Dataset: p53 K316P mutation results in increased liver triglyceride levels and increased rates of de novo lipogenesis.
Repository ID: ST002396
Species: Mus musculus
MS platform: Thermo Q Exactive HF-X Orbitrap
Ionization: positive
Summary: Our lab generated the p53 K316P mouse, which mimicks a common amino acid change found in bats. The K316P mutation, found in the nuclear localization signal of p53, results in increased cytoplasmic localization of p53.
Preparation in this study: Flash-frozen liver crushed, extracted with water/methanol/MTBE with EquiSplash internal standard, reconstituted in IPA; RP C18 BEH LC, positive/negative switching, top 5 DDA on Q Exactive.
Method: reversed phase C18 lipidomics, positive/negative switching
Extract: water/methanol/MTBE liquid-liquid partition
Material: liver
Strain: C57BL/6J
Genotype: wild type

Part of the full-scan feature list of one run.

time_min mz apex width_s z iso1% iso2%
12.56 215.1802 2.7e6 7 - - -
12.56 200.1563 2.0e6 7 - - -
12.56 365.1059 2.0e6 34 - - -
12.56 616.5027 1.7e6 20 - - -
12.56 607.3912 1.7e6 15 - - -
12.56 524.4585 1.7e6 9 - - -
12.56 545.4573 1.4e6 5 - - -
12.56 329.1676 1.1e6 11 - - -
12.56 290.2691 1.1e6 18 - - -
12.56 393.3091 1.1e6 9 - - -
12.56 487.2319 1.1e6 8 - - -
12.56 827.7034 1.0e6 9 - - -
12.56 1036.7739 1.0e6 9 - - -
12.56 639.4976 9.0e5 7 - - -
12.58 646.6116 3.4e7 4 1 46 -
12.58 800.6776 1.5e7 5 - - -
12.58 606.6188 9.4e6 5 1 35 -
12.58 804.6846 9.0e6 7 1 51 -
12.58 684.6283 8.8e6 7 1 51 -
12.58 805.6334 6.6e6 7 1 62 -
12.58 738.6202 4.9e6 5 1 46 -
12.58 241.1953 4.9e6 7 - - -
12.58 716.6541 3.5e6 7 1 49 -
12.58 867.6482 3.3e6 15 1 59 -
12.58 912.7103 2.7e6 22 1 52 -
12.58 884.7124 2.2e6 9 1 57 -
12.58 619.5283 2.1e6 11 - - -
12.58 591.4985 1.6e6 22 - - -
12.58 537.4883 1.4e6 20 - - -
12.58 878.7342 1.3e6 16 - - -
12.58 327.2532 1.2e6 8 - - -
12.58 565.5196 1.0e6 11 - - -
12.58 517.4261 9.0e5 7 - - -
12.58 654.5662 8.4e5 8 - - -
12.58 324.3267 8.1e5 15 - - -
12.58 284.2952 8.1e5 7 - - -
12.60 851.6987 2.0e7 7 1 50 -
12.60 624.6294 1.7e7 7 1 48 -
12.60 668.6558 1.3e7 8 1 47 11
12.60 690.6375 1.3e7 5 1 49 -
12.60 722.6300 1.1e7 8 1 51 15
12.60 727.5860 6.2e6 9 1 58 -
12.60 862.6934 5.6e6 22 1 63 -
12.60 748.6453 5.0e6 9 1 59 14
12.60 644.6351 5.0e6 10 1 50 -
12.60 774.6623 3.6e6 15 1 63 -
12.60 753.6006 3.4e6 9 1 48 -
12.60 449.3626 3.0e6 7 - - -
12.60 696.6138 2.4e6 11 1 49 -
12.60 792.6217 2.4e6 16 1 53 -
12.60 477.3942 1.9e6 16 - - -
12.60 425.3630 1.8e6 7 - - -
12.60 675.5545 1.5e6 11 - - -
12.60 905.7575 1.4e6 22 - - -
12.60 746.6654 1.4e6 7 - - -
12.60 701.5704 1.3e6 11 - - -
12.60 397.3320 1.3e6 7 - - -
12.60 1467.9962 1.1e6 12 - - -
12.60 339.3456 1.0e6 20 - - -
12.60 531.2584 8.7e5 12 - - -
12.60 883.6219 8.4e5 10 - - -
12.63 895.7372 9.6e6 10 1 62 -
12.63 855.7448 5.9e6 12 1 53 -
12.63 921.7525 4.6e6 15 - - -
12.63 881.7607 4.3e6 16 1 52 -
12.63 890.7798 3.1e6 11 1 59 -
12.63 918.7250 2.9e6 15 - - -
12.63 676.6596 2.3e6 10 1 59 -
12.63 941.7226 2.2e6 8 1 56 -
12.63 706.6711 2.0e6 8 - - -
12.63 536.5768 1.8e6 5 - - -
12.63 515.4102 1.6e6 15 - - -
12.63 911.7103 1.5e6 10 - - -
12.63 933.6929 1.4e6 9 - - -
12.63 1280.2170 1.2e6 8 - - -
12.65 1294.2349 3.4e7 5 1 88 42
12.65 674.5848 1.7e7 7 1 45 -
12.65 965.7446 8.7e6 12 - - -
12.65 642.6380 6.6e6 7 - - -
12.65 886.7514 5.2e6 15 1 46 -
12.65 969.6956 4.2e6 11 1 69 -
12.65 891.7073 3.7e6 7 1 56 -
12.65 652.6599 2.5e6 7 - - -
12.65 613.4829 2.5e6 12 - - -
12.65 1281.2173 1.8e6 8 1 105 -
12.65 1183.0719 1.7e6 7 1 90 -
12.65 985.6706 1.7e6 11 - - -
12.65 709.5750 1.5e6 7 - - -
12.65 945.7510 1.4e6 16 - - -
12.65 681.5798 1.4e6 12 - - -
12.65 870.7241 1.3e6 7 - - -
12.65 904.7504 1.2e6 22 - - -
12.65 704.6196 8.2e5 7 - - -
12.65 575.2843 7.7e5 10 - - -
12.67 760.6459 1.1e7 7 1 54 -
12.67 1014.7554 8.8e6 5 1 73 -
12.67 813.6879 8.4e6 15 - - -
12.67 588.6087 6.8e6 7 - - -
12.67 765.6027 5.9e6 7 1 53 -
12.67 250.2532 4.5e6 5 - - -
